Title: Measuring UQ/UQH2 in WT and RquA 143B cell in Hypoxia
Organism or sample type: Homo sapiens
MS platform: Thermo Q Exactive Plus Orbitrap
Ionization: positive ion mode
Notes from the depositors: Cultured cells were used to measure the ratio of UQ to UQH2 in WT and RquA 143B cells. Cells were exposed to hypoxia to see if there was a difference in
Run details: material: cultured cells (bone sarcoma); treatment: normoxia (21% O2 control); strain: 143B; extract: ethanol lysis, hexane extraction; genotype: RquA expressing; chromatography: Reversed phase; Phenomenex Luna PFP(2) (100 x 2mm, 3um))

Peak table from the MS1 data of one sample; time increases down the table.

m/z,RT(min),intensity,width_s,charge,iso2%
890.672,0.47,7.8e4,2,-,-
760.957,0.47,1.5e5,2,-,-
857.584,0.47,1.4e5,3,-,-
804.545,0.47,1.3e5,7,-,-
740.546,0.47,1.1e5,6,-,-
841.700,0.47,1.1e5,1,-,-
846.641,0.47,9.2e4,3,-,-
691.541,0.47,6.9e4,6,-,-
788.497,0.47,4.5e4,1,-,-
791.642,0.47,2.0e5,5,-,-
694.567,0.47,1.8e5,3,-,-
734.301,0.47,9.3e4,7,-,-
765.603,0.47,9.0e4,4,-,-
845.678,0.47,8.3e4,1,-,-
853.682,0.47,7.8e4,3,-,-
609.521,0.47,4.6e4,3,-,-
651.532,0.47,2.0e5,6,-,-
636.496,0.47,1.9e5,8,1,-
866.666,0.47,1.7e5,4,1,-
717.554,0.47,1.5e5,2,-,-
828.673,0.47,1.3e5,3,-,-
708.551,0.47,1.2e5,7,-,-
833.590,0.47,8.4e4,1,-,-
765.597,0.47,8.1e4,2,-,-
688.525,0.47,6.6e4,2,-,-
681.510,0.47,4.3e4,1,-,-
890.683,0.47,6.4e4,1,-,-
889.701,0.47,4.3e4,1,-,-
863.675,0.48,1.3e5,1,-,-
652.412,0.48,1.0e5,1,-,-
846.651,0.48,7.5e4,1,1,-
892.681,0.48,6.5e4,4,-,-
608.384,0.48,2.0e5,1,1,-
753.554,0.48,1.9e5,8,-,-
852.682,0.48,1.4e5,4,-,-
849.655,0.48,1.2e5,3,-,-
829.686,0.48,1.2e5,6,-,-
868.676,0.48,1.2e5,4,-,-
728.536,0.48,1.1e5,4,-,-
605.551,0.48,8.9e4,4,-,-
708.562,0.48,1.1e5,1,-,-
861.515,0.48,9.5e4,2,-,-
779.563,0.48,9.2e4,2,2,-
760.138,0.48,9.0e4,7,-,-
714.533,0.48,4.1e4,3,-,-
662.514,0.48,1.4e5,8,-,-
696.442,0.48,4.6e4,1,-,-
886.518,0.49,9.8e4,2,-,-
762.036,0.49,4.5e4,1,-,-
775.029,0.50,4.5e4,1,-,-
853.681,0.50,4.6e4,1,-,-
803.055,0.50,5.6e4,3,-,-
815.073,0.50,4.4e4,1,-,-
767.052,0.50,3.9e4,2,-,-
861.500,0.50,1.2e5,3,-,-
876.546,0.50,6.2e4,2,-,-
781.051,0.50,4.3e4,2,-,-
886.522,0.50,1.1e5,3,-,-
664.459,0.51,1.2e5,3,-,-
760.957,0.51,9.9e4,1,-,-
648.461,0.51,5.6e4,2,-,-
802.060,0.51,1.0e5,2,-,-
901.516,0.51,4.1e4,1,-,-
728.545,0.51,8.6e4,1,-,-
604.538,0.51,7.9e4,3,-,-
870.540,0.51,4.6e4,2,-,-
817.712,0.51,2.0e5,9,-,-
888.545,0.51,1.2e5,3,1,-
863.495,0.51,1.0e5,1,-,-
789.047,0.51,9.6e4,4,-,-
864.512,0.51,6.9e4,3,-,-
877.541,0.51,4.1e4,1,-,-
741.547,0.52,4.6e4,3,-,-
803.535,0.52,4.3e4,1,-,-
890.522,0.52,4.3e4,2,-,-
876.536,0.52,6.0e4,1,-,-
841.721,0.52,9.2e4,2,-,-
863.521,0.52,7.9e4,2,-,-
760.052,0.52,6.5e4,3,-,-
862.486,0.53,1.2e5,2,-,-
717.567,0.53,9.0e4,1,-,-
801.056,0.53,6.8e4,3,-,-
790.045,0.53,5.8e4,3,-,-
865.509,0.53,4.0e4,2,-,-
760.957,0.53,1.0e5,4,-,-
765.596,0.53,6.3e4,4,-,-
869.686,0.53,4.5e4,3,-,-
861.515,0.53,5.8e4,0,-,-
791.627,0.54,1.0e5,1,-,-
728.532,0.54,9.4e4,2,-,-
717.556,0.54,8.6e4,1,-,-
787.372,0.54,7.3e4,2,-,-
648.458,0.54,6.4e4,1,-,-
878.512,0.54,5.6e4,1,-,-
833.583,0.54,4.5e4,1,-,-
890.673,0.54,4.2e4,1,-,-
894.691,0.54,4.2e4,1,-,-
626.522,0.54,4.8e4,6,-,-
791.646,0.55,1.1e5,1,-,-
728.540,0.55,7.9e4,3,-,-
